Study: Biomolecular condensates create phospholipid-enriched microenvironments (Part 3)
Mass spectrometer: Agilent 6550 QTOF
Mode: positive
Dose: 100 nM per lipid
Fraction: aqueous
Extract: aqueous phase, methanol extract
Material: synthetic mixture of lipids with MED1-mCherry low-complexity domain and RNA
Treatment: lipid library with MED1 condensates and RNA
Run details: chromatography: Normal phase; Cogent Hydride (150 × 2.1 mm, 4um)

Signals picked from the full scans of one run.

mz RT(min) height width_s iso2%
104.991 25.48 6.9e3 28 -
309.284 25.48 5.9e3 23 -
299.256 25.48 3.7e3 14 -
287.197 25.48 3.2e3 10 -
256.126 25.48 3.1e3 23 -
354.243 25.50 6.2e3 32 -
223.095 25.50 5.0e3 16 -
256.159 25.50 3.1e3 5 -
195.064 25.50 2.7e3 10 -
275.128 25.50 2.5e3 12 -
288.241 25.50 1.9e3 11 -
337.060 25.52 1.7e4 27 -
368.226 25.52 6.4e3 36 -
359.043 25.52 5.0e3 18 -
271.202 25.52 4.5e3 8 -
229.151 25.52 3.1e3 8 -
352.080 25.52 2.3e3 8 -
257.074 25.53 4.6e3 20 -
280.196 25.53 3.6e3 12 -
341.275 25.53 3.3e3 7 -
324.267 25.53 2.7e3 7 -
175.078 25.53 2.5e3 8 -
300.288 25.53 2.1e3 6 -
327.224 25.55 1.1e4 11 -
747.478 25.55 3.6e3 25 -
651.134 25.55 3.6e3 16 -
127.111 25.55 2.3e3 16 -
629.152 25.57 8.5e3 22 -
253.245 25.57 4.8e3 17 -
205.120 25.57 3.9e3 19 -
101.022 25.57 2.8e3 16 -
191.177 25.57 2.2e3 8 -
715.488 25.58 6.5e3 33 -
643.168 25.58 6.5e3 23 -
313.246 25.58 4.2e3 5 -
413.265 25.58 3.3e3 22 -
268.193 25.58 2.4e3 7 -
245.149 25.60 3.4e3 22 -
305.264 25.60 3.4e3 12 -
341.280 25.60 3.1e3 5 -
391.282 25.60 2.3e3 11 -
73.074 25.60 2.2e3 16 -
285.210 25.62 9.9e3 53 -
401.261 25.62 2.8e3 17 -
356.325 25.62 2.2e3 13 -
319.222 25.62 2.0e3 8 -
299.230 25.63 5.2e3 29 -
327.261 25.63 5.1e3 21 -
217.120 25.63 4.9e3 14 -
373.177 25.63 2.6e3 16 -
290.193 25.63 2.2e3 7 -
254.176 25.63 2.1e3 17 -
389.032 25.63 2.1e3 6 -
259.195 25.65 9.2e3 8 -
219.101 25.65 6.4e3 10 -
400.253 25.65 5.7e3 36 -
665.149 25.65 2.9e3 11 -
327.297 25.65 2.6e3 18 -
333.284 25.65 2.0e3 9 -
155.105 25.67 7.7e3 41 -
192.108 25.67 3.6e3 23 -
183.066 25.67 2.4e3 7 -
117.112 25.68 1.2e4 19 -
341.241 25.68 4.5e3 29 -
421.331 25.68 3.1e3 18 -
231.097 25.68 2.9e3 7 -
285.132 25.68 2.9e3 9 -
220.175 25.68 2.5e3 16 -
216.130 25.68 2.2e3 13 -
353.034 25.70 1.3e4 19 -
380.184 25.70 7.0e3 26 -
363.319 25.70 5.6e3 26 -
667.108 25.70 4.8e3 14 -
681.123 25.70 4.2e3 13 -
357.202 25.70 4.2e3 26 -
375.016 25.70 3.4e3 14 -
258.203 25.70 2.9e3 6 -
159.072 25.70 2.5e3 7 -
748.482 25.70 2.0e3 9 -
85.064 25.72 3.6e3 24 -
193.121 25.73 6.6e3 39 -
157.121 25.73 3.9e3 17 -
230.177 25.73 2.2e3 5 -
367.256 25.75 1.5e4 66 -
367.050 25.75 9.1e3 18 -
372.254 25.75 6.6e3 36 -
349.017 25.75 4.7e3 30 -
347.293 25.75 4.2e3 24 -
319.159 25.75 3.7e3 13 -
280.259 25.75 3.2e3 6 -
343.295 25.75 3.1e3 13 -
660.143 25.75 2.3e3 6 -
349.246 25.75 2.2e3 8 -
381.237 25.77 2.0e4 32 -
285.169 25.77 1.2e4 69 -
401.210 25.77 5.4e3 22 -
88.074 25.77 4.7e3 18 -
313.247 25.77 4.7e3 8 -
428.284 25.77 3.7e3 24 -
350.164 25.77 3.4e3 19 -
646.129 25.77 3.1e3 9 -
716.491 25.77 2.9e3 20 -
357.126 25.77 2.3e3 21 -
187.070 25.78 1.7e4 15 -
337.211 25.78 1.5e4 36 -
201.086 25.78 1.4e4 17 -
119.087 25.78 9.6e3 46 -
462.115 25.78 5.6e3 13 -
261.184 25.78 5.5e3 28 -
697.098 25.78 5.4e3 9 -
385.130 25.78 4.7e3 28 -
425.299 25.78 4.4e3 30 -
673.156 25.78 3.4e3 9 -
143.115 25.80 1.5e4 16 -
129.100 25.80 1.0e4 16 -
149.128 25.80 9.3e3 12 -
282.244 25.80 6.0e3 35 -
401.263 25.80 3.6e3 6 -
355.257 25.80 3.4e3 21 -
206.140 25.82 2.2e4 4 -
369.009 25.82 2.2e4 4 -
461.357 25.82 1.9e4 88 -
263.104 25.82 1.7e4 20 -
383.025 25.82 1.6e4 5 -
139.121 25.82 1.4e4 5 -
38.961 25.82 1.1e4 8 -
675.116 25.82 9.3e3 8 -
242.283 25.82 9.1e3 5 -
255.179 25.82 9.0e3 7 -
349.305 25.82 7.7e3 22 -
225.052 25.82 7.4e3 11 -
212.173 25.82 6.0e3 12 -
699.058 25.82 5.9e3 5 -
317.113 25.82 5.5e3 12 -
119.117 25.82 5.1e3 8 -
390.991 25.82 4.6e3 9 -
397.267 25.82 4.3e3 27 -
405.007 25.82 3.1e3 6 -
331.128 25.83 3.7e4 17 -
116.142 25.83 3.6e4 4 -
178.122 25.83 3.1e4 4 -
192.137 25.83 3.0e4 4 -
130.157 25.83 3.0e4 5 -
176.139 25.83 2.7e4 18 -
124.110 25.83 2.4e4 4 -
110.095 25.83 1.9e4 4 -
128.116 25.83 1.9e4 5 -
138.126 25.83 1.8e4 4 -
125.106 25.83 1.6e4 4 -
122.093 25.83 1.5e4 39 -
142.131 25.83 1.4e4 5 -
113.105 25.83 1.3e4 4 -
97.073 25.83 1.2e4 5 -
661.100 25.83 1.1e4 9 -
156.076 25.83 1.0e4 5 -
411.285 25.83 6.7e3 38 -
383.964 25.83 5.8e3 5 -
713.072 25.83 5.7e3 4 -
208.133 25.83 5.7e3 8 -
74.094 25.85 3.3e4 5 -
324.217 25.85 2.8e4 11 -
354.261 25.85 2.5e4 6 -
100.084 25.85 2.0e4 5 -
366.262 25.85 1.7e4 4 -
298.236 25.85 1.6e4 4 -
350.267 25.85 1.6e4 4 -
368.240 25.85 1.4e4 7 -
260.185 25.85 1.0e4 4 -
296.294 25.85 8.6e3 4 -
60.078 25.85 8.0e3 9 -
314.230 25.85 7.2e3 6 -
395.253 25.85 7.1e3 4 -
147.113 25.85 6.0e3 10 -
289.189 25.85 5.0e3 8 -
268.262 25.85 4.9e3 4 -
301.213 25.85 4.4e3 29 -
313.275 25.85 3.3e3 24 -
131.115 25.86 2.3e4 7 -
645.125 25.86 1.5e4 20 -
358.255 25.86 1.4e4 11 -
659.140 25.86 1.1e4 7 -
298.203 25.86 8.2e3 11 -
273.215 25.88 1.6e4 33 -
123.079 25.88 1.0e4 13 -
317.055 25.88 8.4e3 34 -
274.199 25.88 7.7e3 9 -
159.101 25.90 8.0e3 10 -
355.223 25.90 7.3e3 40 -
101.058 25.90 7.0e3 6 -
239.122 25.91 2.2e4 9 -
289.244 25.91 1.6e4 32 -
195.169 25.91 1.3e4 34 -
268.223 25.91 1.1e4 32 -
241.142 25.91 8.0e3 14 -
322.289 25.91 7.8e3 15 -
292.271 25.91 7.7e3 11 -
150.022 25.91 6.8e3 5 -
153.124 25.91 6.8e3 8 -
157.086 25.91 6.6e3 6 -
347.178 25.93 3.0e4 32 -
